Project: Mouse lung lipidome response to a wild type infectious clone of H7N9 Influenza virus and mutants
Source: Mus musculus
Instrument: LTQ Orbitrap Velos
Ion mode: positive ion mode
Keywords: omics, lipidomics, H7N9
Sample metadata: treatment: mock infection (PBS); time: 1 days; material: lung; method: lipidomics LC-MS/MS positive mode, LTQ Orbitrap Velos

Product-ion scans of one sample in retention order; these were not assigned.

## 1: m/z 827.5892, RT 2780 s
102.0550; 999 | 184.0730; 134 |
279.2678; 121 | 644.4712; 60 |
243.9952; 51 | 95.0856; 45 |
305.9802; 42 | 146.9815; 41

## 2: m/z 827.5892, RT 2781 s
583.5776; 999 | 542.3434; 301 |
782.5204; 284 | 324.3038; 274 |
827.5920; 132 | 361.2916; 130 |
768.5535; 101 | 767.5272; 78 |
496.3545; 66 | 809.5641; 46

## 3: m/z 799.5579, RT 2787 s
184.0731; 999 | 219.1740; 579 |
193.0369; 252 | 234.1602; 186 |
363.1780; 120 | 185.0765; 92 |
124.9992; 67 | 307.1163; 61 |
189.1280; 60 | 163.1125; 53

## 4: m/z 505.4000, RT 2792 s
487.4997; 999 | 460.3342; 885 |
283.0774; 325 | 281.0439; 280 |
447.4009; 255 | 459.3625; 214 |
442.2696; 173 | 417.0447; 172 |
445.2716; 172 | 488.4132; 151 |
282.1520; 122 | 486.6852; 116 |
497.1215; 106 | 342.9969; 101 |
416.2155; 95 | 220.9338; 93 |
461.3340; 91 | 469.4932; 85 |
375.2424; 78 | 489.1488; 77 |
347.3097; 65 | 415.3077; 59 |
413.3008; 59 | 429.3275; 54 |
342.0352; 53 | 175.1447; 52 |
195.0327; 43 | 239.1860; 43

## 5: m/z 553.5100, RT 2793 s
239.1855; 999 | 240.1752; 987 |
241.1635; 221 | 137.0701; 133 |
123.0487; 129 | 221.2261; 93 |
222.2475; 77 | 125.0401; 70 |
138.0650; 69 | 151.1718; 68 |
124.0296; 57 | 165.1161; 51 |
166.1937; 44

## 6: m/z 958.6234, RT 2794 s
653.6013; 999 | 940.8328; 228 |
652.6207; 117 | 654.3453; 82 |
898.5946; 73 | 694.5802; 69 |
651.5597; 62 | 913.7021; 56 |
565.4572; 47 | 876.6669; 45 |
891.7405; 42

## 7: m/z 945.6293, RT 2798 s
624.5208; 999 | 279.2506; 523 |
362.1368; 384 | 219.0990; 254 |
783.6094; 202 | 799.5165; 176 |
564.4713; 141 | 927.7339; 99 |
261.1707; 96 | 826.6726; 84 |
524.3379; 73 | 552.4753; 71 |
726.4247; 65 | 743.4398; 56 |
725.4934; 55 | 579.5847; 53 |
885.6700; 53 | 787.5972; 49 |
203.1544; 47 | 829.0142; 46 |
769.6637; 46 | 845.7279; 44 |
793.5852; 41

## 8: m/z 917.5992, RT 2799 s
799.5619; 999 | 899.5497; 670 |
195.0130; 493 | 471.4329; 371 |
469.3426; 350 | 629.6801; 350 |
742.4410; 325 | 219.0649; 308 |
564.3953; 288 | 857.6885; 223 |
470.4544; 187 | 612.6318; 171 |
686.5023; 166 | 900.8326; 165 |
732.8395; 161 | 362.2583; 161 |
859.5468; 156 | 611.5391; 156 |
743.5055; 150 | 346.2913; 135 |
524.3404; 135 | 591.7350; 128 |
882.6979; 127 | 770.5660; 117 |
551.6177; 116 | 798.7218; 111 |
801.4114; 105 | 854.8040; 102

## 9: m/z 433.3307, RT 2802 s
289.1230; 999 | 275.1760; 971 |
141.0750; 737 | 127.0526; 580 |
320.9014; 570 | 322.9417; 419 |
85.0941; 339 | 293.1771; 297 |
307.2664; 197 | 99.0774; 179 |
148.9812; 167 | 415.3383; 144 |
318.8920; 123 | 211.0075; 70 |
416.3834; 55 | 388.3786; 46 |
373.2757; 43 | 321.8961; 42

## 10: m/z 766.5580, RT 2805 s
198.9740; 999 | 184.0731; 573 |
511.2397; 115 | 489.2578; 99 |
437.2002; 79 | 216.9837; 66 |
301.2080; 41 | 341.3022; 40

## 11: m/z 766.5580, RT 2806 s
625.5797; 999 | 198.9202; 647 |
748.5435; 241 | 511.2769; 228 |
184.0556; 167 | 549.4460; 131 |
623.6345; 129 | 643.5846; 119 |
749.5868; 107 | 613.5889; 98 |
341.2949; 97 | 403.2586; 83 |
375.3293; 71 | 703.6462; 62 |
685.7566; 57 | 721.6644; 49 |
707.4231; 49 | 364.3433; 49 |
489.2938; 45 | 437.2654; 44 |
267.1802; 44 | 490.3777; 43

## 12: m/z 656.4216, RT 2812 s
499.2393; 999 | 555.3017; 641 |
611.3635; 140 | 443.1764; 54

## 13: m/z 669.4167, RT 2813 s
611.4091; 999 | 651.4277; 466 |
624.3670; 452 | 432.0697; 273 |
563.6466; 213 | 613.4065; 200 |
545.5896; 152 | 595.5110; 134 |
564.5618; 134 | 571.5821; 129 |
521.3336; 111 | 652.3496; 109 |
606.6368; 107 | 353.1268; 100 |
632.5597; 100 | 195.0532; 95 |
391.1884; 91 | 578.9063; 89 |
623.4832; 87 | 625.4635; 79 |
227.0603; 73 | 504.2118; 72 |
593.3808; 71 | 650.5139; 71 |
604.0369; 69 | 488.4218; 65 |
305.2867; 65 | 483.3663; 65

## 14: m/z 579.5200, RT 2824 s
266.1963; 999 | 265.1918; 660 |
267.2261; 439 | 240.1868; 407 |
239.2487; 386 | 505.4816; 228 |
248.1815; 208 | 322.3521; 198 |
247.1797; 182 | 241.1387; 175 |
323.2625; 137 | 135.0423; 104 |
249.2472; 102 | 151.1143; 100 |
561.5432; 89 | 137.0117; 84 |
149.1182; 74 | 321.2803; 74 |
136.0204; 61 | 523.4890; 59 |
138.0129; 58 | 222.2079; 54 |
221.2419; 51 | 121.0782; 51 |
163.1808; 49 | 150.0667; 47 |
123.1282; 47 | 125.0640; 46

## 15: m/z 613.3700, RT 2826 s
501.2461; 999 | 500.2426; 466 |
445.1833; 154 | 557.3083; 129 |
444.1798; 119 | 499.2403; 50

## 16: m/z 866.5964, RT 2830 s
681.6476; 999 | 609.6343; 925 |
258.0361; 779 | 765.5175; 553 |
848.5742; 506 | 803.5369; 263 |
768.8101; 136 | 593.5618; 115 |
821.7098; 114 | 806.7200; 106 |
387.1719; 103 | 622.7858; 100 |
785.9064; 89 | 790.7209; 85 |
577.6346; 76 | 712.4746; 75 |
542.3015; 74 | 849.6228; 73 |
834.5404; 72 | 565.3990; 70 |
652.9409; 69 | 568.3486; 67 |
831.7135; 66 | 578.5852; 65 |
808.6364; 63 | 595.6445; 61 |
324.3888; 60 | 694.6533; 57

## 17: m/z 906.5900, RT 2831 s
429.1846; 999 | 601.5230; 745 |
888.7765; 669 | 848.6603; 607 |
355.1042; 477 | 889.7004; 362 |
861.8616; 320 | 633.6716; 300 |
341.0056; 287 | 591.6659; 239 |
846.6864; 215 | 430.1739; 213 |
503.2535; 189 | 825.7524; 181 |
646.5514; 141 | 267.0861; 132 |
593.5693; 126 | 819.1113; 121 |
507.4543; 116 | 874.7322; 111 |
281.1020; 111 | 843.9318; 110 |
651.0330; 108 | 711.4073; 106 |
644.5992; 104 | 623.0510; 101 |
830.7236; 92 | 585.7524; 90

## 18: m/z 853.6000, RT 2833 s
609.5863; 999 | 808.6345; 244 |
542.3284; 138 | 568.3611; 135 |
350.3125; 122 | 324.2845; 109 |
387.2990; 89 | 361.3541; 59

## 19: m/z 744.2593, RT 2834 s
429.1045; 999 | 445.1371; 418 |
667.0815; 393 | 681.2037; 295 |
355.0887; 251 | 371.1047; 242 |
281.0944; 76 | 297.0613; 73 |
684.6389; 72 | 184.1393; 71 |
519.0779; 68 | 651.2177; 48 |
726.6147; 45 | 340.9951; 40

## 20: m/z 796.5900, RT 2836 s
579.5588; 999 | 578.6447; 302 |
625.5819; 182 | 577.6259; 165 |
580.2855; 57

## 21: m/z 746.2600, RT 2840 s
575.5817; 999 | 431.1092; 641 |
669.1498; 521 | 683.2019; 471 |
429.0954; 387 | 430.1507; 303 |
447.2011; 214 | 446.3048; 185 |
445.2369; 178 | 357.0978; 158 |
184.0195; 140 | 371.2162; 137 |
355.1608; 122 | 373.1388; 111 |
372.1318; 77 | 653.2421; 71 |
356.2347; 70 | 728.5314; 66 |
668.3000; 54 | 342.9949; 49 |
521.1700; 49 | 682.0607; 41 |
283.0072; 40 | 281.0575; 40

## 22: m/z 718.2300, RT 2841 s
669.1669; 999 | 431.0941; 546 |
683.1888; 520 | 447.2620; 286 |
429.1244; 278 | 430.1105; 191 |
446.1768; 161 | 373.1651; 133 |
445.1966; 126 | 653.0385; 121 |
371.1506; 115 | 668.1659; 111 |
355.1622; 108 | 184.0921; 98 |
357.1294; 94 | 372.2911; 87 |
297.0811; 55 | 700.5978; 51 |
521.2333; 47 | 281.1324; 46 |
699.7795; 45 | 299.1663; 43

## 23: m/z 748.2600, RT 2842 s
671.1942; 999 | 431.0815; 985 |
685.2312; 878 | 184.0072; 804 |
433.1018; 799 | 576.5212; 637 |
432.1427; 584 | 577.5863; 524 |
449.1222; 417 | 670.3303; 354 |
447.1092; 323 | 730.6324; 320 |
655.1501; 262 | 448.1073; 253 |
429.1503; 246 | 373.1818; 235 |
430.1320; 232 | 357.0900; 230 |
649.3770; 205 | 375.1010; 179 |
446.1606; 150 | 358.9952; 141 |
374.1384; 120 | 371.1235; 118 |
496.3585; 108 | 523.1631; 104 |
372.1065; 98 | 356.0722; 83

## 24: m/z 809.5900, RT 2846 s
624.5461; 999 | 610.5516; 504 |
183.9538; 470 | 791.5800; 452 |
578.5991; 336 | 592.5747; 215 |
527.2135; 206 | 668.5308; 190 |
609.5490; 168 | 745.9092; 144 |
637.5358; 133 | 764.6300; 117 |
655.5339; 116 | 728.6970; 97 |
579.6075; 95 | 708.5342; 94 |
231.0130; 92 | 571.1675; 89 |
623.4604; 88 | 790.6034; 78 |
735.5358; 77 | 749.8290; 75 |
577.6530; 74 | 773.8265; 68 |
184.9641; 67 | 616.3740; 64 |
746.9832; 63 | 751.4476; 62

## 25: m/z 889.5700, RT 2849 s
629.5698; 999 | 628.6001; 337 |
627.5868; 193 | 871.4342; 97 |
610.6758; 50 | 813.4690; 48 |
831.5863; 41

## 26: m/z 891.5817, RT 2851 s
873.6721; 999 | 631.7599; 420 |
603.5981; 239 | 799.7467; 233 |
219.2753; 228 | 629.6370; 227 |
630.8899; 225 | 828.7338; 220 |
809.6169; 220 | 874.7134; 212 |
833.7394; 200 | 593.7947; 174 |
564.5038; 169 | 831.6084; 148 |
578.7040; 137 | 618.5540; 124 |
707.5857; 122 | 592.6103; 118 |
706.7728; 113 | 628.6726; 104 |
577.5879; 98 | 814.5667; 96 |
793.6384; 92 | 787.5764; 90 |
504.4314; 78 | 859.7131; 78 |
609.5876; 77 | 217.1769; 74

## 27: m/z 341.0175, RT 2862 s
324.9758; 999 | 285.3408; 482 |
323.2598; 280 | 267.2809; 266 |
97.1059; 233 | 95.1292; 153 |
281.2927; 149 | 322.3427; 148 |
109.1111; 132 | 123.0962; 115 |
137.1002; 109 | 151.1364; 103 |
325.9793; 103 | 85.1205; 90 |
295.3246; 89 | 249.2792; 74 |
265.1825; 69 | 299.3458; 65 |
165.1261; 48 | 296.2354; 45 |
193.1332; 44

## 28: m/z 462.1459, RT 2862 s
360.0282; 999 | 342.0188; 602 |
149.0446; 319 | 430.0907; 299 |
341.0164; 275 | 359.0278; 255 |
437.6664; 85 | 150.0450; 85 |
225.0444; 77 | 124.1565; 74 |
177.9888; 64 | 359.9719; 63 |
198.9086; 62 | 241.9741; 61 |
406.0487; 50

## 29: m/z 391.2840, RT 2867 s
148.9310; 999 | 279.1169; 964 |
113.0538; 307 | 261.0065; 239 |
167.0053; 235 | 373.3065; 64

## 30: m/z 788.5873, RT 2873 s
603.5878; 999 | 647.5532; 447 |
183.9767; 107 | 770.6194; 66 |
730.6403; 58

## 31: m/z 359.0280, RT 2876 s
314.2547; 999 | 341.2588; 710 |
342.2399; 540 | 317.1550; 408 |
296.2374; 296 | 323.2310; 256 |
313.2352; 210 | 247.2177; 171 |
340.2550; 156 | 267.3004; 153 |
181.1924; 145 | 315.2915; 141 |
275.1942; 132 | 301.1628; 128 |
297.3066; 117 | 187.1854; 110 |
211.2399; 103 | 191.1719; 101 |
303.2968; 95 | 269.1735; 92 |
327.1527; 92 | 115.0386; 86 |
223.1504; 84 | 295.2744; 78 |
201.1154; 77 | 145.1056; 73 |
109.0305; 72 | 343.0476; 71

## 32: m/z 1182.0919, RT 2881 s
1165.1484; 999 | 701.0284; 638 |
601.0829; 470 | 673.1315; 239 |
573.1327; 202 | 1163.8840; 122

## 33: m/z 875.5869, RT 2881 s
219.1740; 999 | 100.1121; 845 |
577.5212; 267 | 307.1153; 235 |
184.0730; 232 | 363.1790; 177 |
346.1739; 115 | 793.4883; 96 |
209.1161; 81 | 217.1544; 78 |
806.9453; 75 | 653.0214; 74 |
467.9660; 70 | 468.3255; 67 |
574.4099; 67 | 531.0447; 67 |
438.7523; 64 | 694.6033; 63 |
661.3570; 63 | 193.8147; 62 |
790.7056; 59 | 621.7048; 59 |
341.7036; 57 | 333.7035; 53

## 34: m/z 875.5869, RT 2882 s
624.4283; 999 | 799.5521; 492 |
577.4990; 257 | 564.3505; 176 |
219.1326; 149 | 783.6099; 141 |
743.5979; 113 | 690.6649; 86 |
346.1472; 56 | 362.1794; 54 |
828.6042; 52 | 742.5917; 51 |
857.6654; 50 | 604.6093; 49 |
579.3779; 42 | 524.2083; 41 |
830.4729; 41

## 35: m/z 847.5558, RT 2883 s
662.7628; 999 | 829.6250; 581 |
184.0546; 536 | 661.7021; 216 |
789.5837; 185 | 675.5989; 176 |
784.6841; 145 | 565.4434; 139 |
564.4740; 138 | 507.3962; 134 |
717.6161; 119 | 771.5948; 111 |
608.0240; 109 | 699.7233; 106 |
802.6820; 101 | 787.5719; 100 |
749.6931; 99 | 667.6433; 96 |
797.7623; 95 | 731.5629; 89 |
601.5901; 83 | 693.5540; 82 |
741.6473; 80 | 664.5400; 75 |
461.3509; 75 | 788.7349; 72 |
465.5162; 69 | 635.5372; 68

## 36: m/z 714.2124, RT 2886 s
371.0244; 999 | 355.0299; 614 |
655.4396; 360 | 654.5112; 68 |
266.9789; 61 | 695.6047; 49 |
696.6233; 44 | 669.3557; 43

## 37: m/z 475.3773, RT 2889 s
289.1270; 999 | 141.0727; 676 |
307.1201; 590 | 317.0817; 542 |
303.1296; 525 | 99.0686; 484 |
155.0781; 463 | 335.2796; 417 |
169.1671; 391 | 321.1742; 387 |
113.0624; 297 | 85.0663; 272 |
457.3975; 262 | 419.2393; 222 |
148.9483; 109 | 430.2586; 100 |
302.3285; 94 | 339.2973; 59 |
167.0109; 46 | 412.3755; 45

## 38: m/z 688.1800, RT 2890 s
373.0976; 999 | 547.5046; 915 |
371.0961; 672 | 357.0667; 440 |
372.1223; 430 | 355.0680; 382 |
356.0625; 174 | 670.6593; 91 |
671.3796; 63 | 375.0405; 52

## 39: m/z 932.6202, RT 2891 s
286.9902; 999 | 287.9935; 152

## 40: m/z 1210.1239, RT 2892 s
1164.8289; 999 | 970.4568; 795 |
1201.9390; 783 | 1192.7479; 778 |
894.8351; 690 | 1098.0044; 562 |
1021.5637; 489 | 1028.5669; 399 |
1159.0853; 345 | 615.3625; 333 |
1149.9038; 315 | 1108.5712; 308 |
1123.7295; 308 | 752.5715; 302 |
832.6329; 296 | 771.4786; 292 |
951.6675; 290 | 588.7874; 284 |
769.5598; 270 | 965.2874; 237 |
1006.7299; 204 | 847.2278; 196 |
923.5239; 186 | 551.2914; 173 |
429.4588; 139 | 774.0531; 135 |
1075.7812; 123 | 742.8440; 90

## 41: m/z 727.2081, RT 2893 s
667.4980; 999 | 668.4854; 582 |
682.5696; 324 | 629.7013; 153 |
709.6224; 139 | 184.0620; 102 |
543.5441; 99 | 664.6063; 89 |
544.5757; 89 | 681.6174; 52 |
669.4705; 51 | 708.6266; 51 |
398.4400; 46 | 626.4492; 44 |
710.4287; 42 | 666.6705; 42

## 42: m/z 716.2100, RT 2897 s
373.0646; 999 | 371.1172; 978 |
357.1469; 730 | 355.0950; 699 |
184.0608; 650 | 575.5762; 636 |
372.2341; 627 | 697.7504; 333 |
356.1710; 327 | 698.7731; 225 |
681.2125; 219 | 445.1472; 198 |
429.1612; 186 | 666.6786; 148 |
266.9868; 134 | 375.0794; 128 |
547.5609; 117 | 635.5338; 113 |
574.4326; 105 | 652.4882; 101 |
653.3153; 97 | 519.2046; 95 |
185.1144; 92 | 267.9531; 84 |
657.6650; 68 | 573.7004; 68 |
572.4984; 66 | 577.0355; 63

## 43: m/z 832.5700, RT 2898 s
183.9788; 999 | 647.5559; 256 |
185.0101; 229 | 355.0319; 130 |
745.5325; 102 | 814.5757; 61 |
185.9715; 55

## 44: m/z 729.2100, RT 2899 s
184.0087; 999 | 669.5649; 337 |
670.5607; 220 | 711.6329; 210 |
631.5521; 136 | 587.6495; 122 |
185.0450; 101 | 712.5422; 77 |
630.5926; 76 | 588.6138; 68 |
545.5389; 55 | 564.2097; 45 |
641.5009; 43 | 648.2968; 42 |
683.4338; 41 | 307.2836; 41

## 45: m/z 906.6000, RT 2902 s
429.0896; 999 | 601.6064; 817 |
888.6003; 689 | 355.0222; 606 |
821.5751; 352 | 721.5957; 305 |
825.8048; 297 | 286.9966; 295 |
848.7607; 239 | 341.0657; 205 |
281.0623; 189 | 889.9005; 187 |
807.8889; 173 | 633.7795; 152 |
603.4213; 151 | 844.5814; 144 |
861.4235; 143 | 327.2185; 134 |
818.9305; 129 | 266.9568; 128 |
843.6759; 128 | 503.1485; 128 |
819.5789; 117 | 846.8108; 117 |
871.8639; 116 | 430.0898; 108 |
342.0860; 104 | 600.9003; 99

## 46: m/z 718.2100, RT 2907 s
183.9584; 999 | 700.6780; 214 |
373.0282; 139 | 577.5900; 109 |
357.0720; 93 | 375.1382; 72 |
355.2010; 70 | 699.7452; 65 |
620.5352; 55 | 372.0979; 49 |
683.3228; 48 | 669.1233; 42 |
556.5873; 42

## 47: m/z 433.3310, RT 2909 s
275.0460; 999 | 289.0481; 962 |
127.0069; 536 | 141.0589; 535 |
320.9019; 458 | 322.8800; 360 |
293.1398; 273 | 307.1277; 242 |
148.9027; 193 | 415.3125; 162 |
345.0727; 117 | 318.8991; 80 |
210.8991; 66 | 343.0313; 60 |
321.8651; 46

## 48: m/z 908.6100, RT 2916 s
603.5814; 999 | 649.5447; 820 |
282.9559; 230 | 627.5704; 108 |
429.0993; 66 | 890.5192; 62 |
431.0788; 49 | 651.5493; 46 |
287.0490; 41

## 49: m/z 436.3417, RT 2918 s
100.1122; 999 | 98.9842; 502 |
149.0232; 479 | 251.0463; 90 |
167.0008; 73 | 324.2364; 62 |
158.8053; 62 | 212.9154; 58 |
99.0999; 55 | 394.9389; 53 |
407.7888; 52 | 176.8470; 52 |
190.7693; 50 | 163.1485; 48 |
434.1899; 44

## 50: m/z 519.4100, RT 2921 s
501.5471; 999 | 474.3738; 963 |
502.3226; 422 | 503.1668; 389 |
475.3818; 285 | 504.2871; 269 |
459.3827; 260 | 473.3709; 255 |
500.8555; 237 | 443.2144; 144 |
280.9409; 134 | 461.4422; 133 |
456.3582; 115 | 460.3329; 111 |
389.1532; 107 | 413.3258; 82 |
421.2690; 78 | 239.1296; 77 |
251.3050; 72 | 469.4816; 71 |
505.1685; 71 | 283.3520; 70 |
234.0417; 67 | 448.3560; 62 |
462.4191; 61 | 483.4780; 59 |
455.3826; 57 | 445.3790; 52

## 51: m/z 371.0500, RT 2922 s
355.0404; 999 | 328.9442; 922 |
259.1145; 437 | 194.9538; 249 |
353.0776; 215 | 241.1263; 123 |
294.9379; 119 | 128.9734; 111 |
311.0106; 107 | 147.0241; 95 |
325.1669; 59 | 326.1584; 50 |
355.6846; 42
